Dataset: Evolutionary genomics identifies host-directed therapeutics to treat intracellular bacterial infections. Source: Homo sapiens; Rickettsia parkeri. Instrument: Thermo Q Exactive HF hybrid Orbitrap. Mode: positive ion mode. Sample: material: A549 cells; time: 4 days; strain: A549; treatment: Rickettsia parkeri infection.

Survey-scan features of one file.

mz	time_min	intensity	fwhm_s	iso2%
932.903	12.06	3.3e6	4	-
247.227	12.06	3.1e6	4	-
253.731	12.06	2.8e6	4	-
253.981	12.06	2.1e6	3	-
253.739	12.06	1.9e6	4	-
253.990	12.06	1.5e6	4	-
1015.820	12.06	1.4e6	3	-
640.588	12.06	1.2e6	71	-
1015.845	12.06	1.0e6	2	-
1111.036	12.07	4.1e6	6	-
247.478	12.07	2.2e6	4	-
247.235	12.07	2.1e6	4	-
612.557	12.07	1.6e6	61	-
247.486	12.07	1.5e6	4	-
715.660	12.07	1.2e6	4	-
1125.052	12.08	3.9e6	6	-
301.794	12.08	3.0e6	9	-
906.886	12.08	2.0e6	4	-
958.919	12.08	1.7e6	4	-
1241.025	12.08	1.3e6	3	-
689.645	12.08	1.1e6	4	-
488.406	12.08	9.4e5	6	-
1032.988	12.08	1.1e7	3	23
967.868	12.08	3.3e6	3	-
936.895	12.08	2.7e6	3	33
240.723	12.08	1.3e6	3	-
848.770	12.08	1.1e6	23	-
240.731	12.08	8.1e5	3	-
506.421	12.09	1.0e6	40	-
778.590	12.09	9.3e5	26	-
997.936	12.10	5.9e6	9	-
1034.946	12.10	2.3e6	4	-
1151.067	12.10	1.7e6	4	-
994.884	12.10	1.7e6	2	-
662.572	12.10	9.6e5	73	-
1092.985	12.11	9.6e6	4	-
1118.998	12.11	4.3e6	4	-
1018.000	12.11	3.7e6	1	-
1008.934	12.11	3.4e6	3	-
1137.052	12.11	1.5e6	5	-
1177.082	12.11	1.0e6	4	-
613.560	12.11	9.1e5	38	-
1031.012	12.12	5.0e6	3	-
1057.032	12.12	2.8e6	3	-
951.871	12.12	2.1e6	3	23
925.856	12.12	1.3e6	3	-
1145.015	12.12	1.2e6	4	-
984.933	12.12	1.1e6	6	-
992.990	12.12	1.0e6	2	-
1007.896	12.12	1.0e6	3	-
929.889	12.12	1.0e6	3	34
1281.053	12.13	5.6e6	3	44
1004.997	12.13	3.1e6	3	39
894.886	12.13	2.5e6	3	15
1366.150	12.13	1.3e6	3	-
647.634	12.13	1.2e6	4	-
638.573	12.13	1.2e6	76	-
1351.132	12.13	1.1e6	3	52
535.509	12.13	9.0e5	3	-
1365.148	12.13	8.5e5	3	-
1054.971	12.14	3.9e6	5	-
1133.060	12.14	1.5e6	4	-
1080.982	12.14	1.5e6	4	-
999.951	12.14	6.3e6	5	-
1010.948	12.14	1.7e6	7	-
1074.975	12.14	1.6e6	7	-
902.818	12.14	1.3e6	12	-
1027.905	12.14	1.1e6	3	-
879.820	12.14	8.1e5	19	-
1127.067	12.15	8.7e6	3	-
1113.052	12.15	8.0e6	4	-
1107.048	12.15	2.6e6	3	61
1139.067	12.15	2.1e6	4	-
1153.083	12.15	2.0e6	5	-
260.738	12.15	8.5e5	3	-
851.789	12.15	8.3e5	18	-
548.504	12.16	9.1e6	25	-
1021.914	12.16	3.5e6	2	-
986.953	12.16	2.1e6	5	-
1093.028	12.16	1.7e6	2	-
610.541	12.16	1.5e6	47	-
254.234	12.16	1.4e6	3	-
254.243	12.16	1.1e6	3	-
254.485	12.16	1.0e6	3	-
1413.243	12.16	1.0e6	4	-
905.835	12.16	9.2e5	19	-
254.494	12.16	9.1e5	3	-
369.352	12.17	1.1e7	3	-
1075.036	12.17	1.1e7	3	30
1061.020	12.17	1.1e7	3	29
998.947	12.17	9.1e6	6	-
1543.486	12.17	6.9e6	2	68
960.936	12.17	4.4e6	4	-
780.760	12.17	3.1e6	2	19
934.918	12.17	3.1e6	3	24
995.898	12.17	2.3e6	2	-
965.932	12.17	1.8e6	3	-
301.790	12.17	1.6e6	8	-
478.390	12.17	1.4e6	53	-
475.415	12.17	1.1e6	23	-
338.342	12.17	1.0e6	33	-
874.786	12.17	1.0e6	18	-
247.731	12.17	8.8e5	3	-
327.008	12.17	8.5e5	76	-
806.775	12.17	8.4e5	2	-
1095.000	12.17	7.6e6	5	-
1121.015	12.17	4.2e6	3	-
1147.025	12.17	1.1e6	5	-
1062.975	12.17	1.1e6	5	-
1110.064	12.17	9.9e5	5	-
1056.985	12.18	5.7e6	3	-
876.802	12.18	3.2e6	20	-
1036.963	12.18	2.7e6	6	-
1012.964	12.18	2.1e6	4	-
1082.996	12.18	1.7e6	4	-
313.144	12.18	8.6e5	42	-
1030.970	12.19	9.1e6	3	24
1045.028	12.19	6.2e6	2	-
563.540	12.19	1.7e6	3	-
850.786	12.19	1.3e6	12	-
701.681	12.19	1.0e6	3	-
550.511	12.19	8.2e5	15	-
1059.047	12.20	8.3e6	3	-
1004.955	12.20	6.9e6	3	24
1020.016	12.20	3.6e6	2	-
1085.063	12.20	2.0e6	3	-
979.902	12.20	1.8e6	3	-
675.665	12.20	1.8e6	3	-
957.921	12.20	1.2e6	3	-
418.280	12.20	1.2e6	62	-
931.906	12.20	1.1e6	3	-
419.316	12.20	9.1e5	37	-
978.953	12.20	8.2e5	3	-
1033.028	12.20	5.0e6	3	28
1076.994	12.20	3.8e6	5	-
922.917	12.20	2.9e6	3	25
878.815	12.20	1.6e6	21	-
1415.260	12.20	9.1e5	3	-
1064.992	12.20	8.3e5	7	-
1181.116	12.21	1.6e6	4	-
1263.188	12.21	1.5e6	2	57
1167.100	12.21	1.4e6	3	-
1135.075	12.21	1.3e6	6	-
1441.276	12.21	1.1e6	4	67
953.887	12.21	1.1e6	3	33
677.680	12.21	1.1e6	3	-
526.432	12.21	8.6e5	82	-
1026.977	12.22	1.1e7	5	-
1155.099	12.22	3.9e6	3	-
1141.083	12.22	3.6e6	3	-
1123.028	12.22	3.1e6	5	-
1111.079	12.22	1.3e6	4	-
1247.088	12.22	9.2e5	3	-
1129.083	12.23	4.8e6	3	31
1115.068	12.23	4.2e6	4	34
520.509	12.23	3.5e6	107	-
988.967	12.23	3.5e6	3	-
1121.061	12.23	1.1e6	2	-
1149.043	12.23	1.0e6	4	-
962.951	12.23	4.0e6	3	23
1079.009	12.23	3.1e6	5	-
1104.072	12.23	2.6e6	3	8
1090.055	12.23	2.6e6	3	-
1085.014	12.24	2.6e6	3	-
436.254	12.24	1.9e6	84	-
1040.995	12.24	1.1e6	4	-
1059.000	12.25	2.4e6	2	-
1074.065	12.25	2.0e6	2	-
1014.983	12.25	1.4e6	5	-
1028.994	12.26	7.0e6	4	-
1087.077	12.26	3.5e6	3	-
225.209	12.26	9.6e5	39	-
703.697	12.26	9.1e5	2	-
1125.049	12.27	6.7e6	3	-
1061.060	12.27	5.4e6	3	35
1047.044	12.27	4.8e6	2	30
1055.008	12.27	4.1e6	4	-
951.952	12.27	2.8e6	2	-
1183.131	12.27	2.7e6	3	-
1169.115	12.27	2.4e6	3	-
1113.092	12.27	1.1e6	3	-
981.919	12.27	1.1e6	3	33
1021.031	12.27	1.0e6	2	-
1209.148	12.27	1.0e6	3	-
400.298	12.27	8.5e5	43	-
1073.018	12.27	1.1e7	2	29
1331.251	12.27	4.9e6	2	53
1157.114	12.27	2.1e6	3	33
1143.099	12.27	1.8e6	3	36
1016.999	12.27	1.1e6	3	-
230.175	12.27	1.0e6	37	-
391.284	12.28	1.5e6	61	-
990.982	12.28	1.2e6	3	28
1113.042	12.29	1.0e6	4	-
1031.010	12.30	4.1e6	3	-
1057.024	12.30	1.8e6	5	-
1087.032	12.30	1.1e6	2	-
1127.066	12.31	5.1e6	3	40
1005.999	12.31	2.5e6	2	11
1211.162	12.31	1.2e6	3	41
1115.110	12.31	1.1e6	2	-
1197.146	12.31	1.0e6	3	42
1075.079	12.31	9.1e5	2	34
1153.079	12.31	8.1e5	3	-
1102.052	12.32	3.8e6	2	12
1185.146	12.32	1.3e6	3	36
1089.092	12.32	1.1e6	3	35
492.405	12.32	1.0e6	52	-
1171.127	12.32	1.0e6	6	36
1399.314	12.32	2.5e6	2	58
1059.040	12.35	8.8e5	5	-
1130.085	12.36	1.3e6	3	12
228.105	12.56	1.8e6	33	-
235.238	12.72	8.7e5	39	28
353.157	12.73	1.4e6	3	-
397.184	12.73	1.2e6	4	-
368.425	12.73	8.1e5	3	-
226.952	12.73	1.6e6	3	-
430.914	12.74	1.3e6	2	-
362.927	12.74	9.3e5	2	-
242.121	12.75	9.2e5	3	-
245.270	12.75	8.8e5	2	-
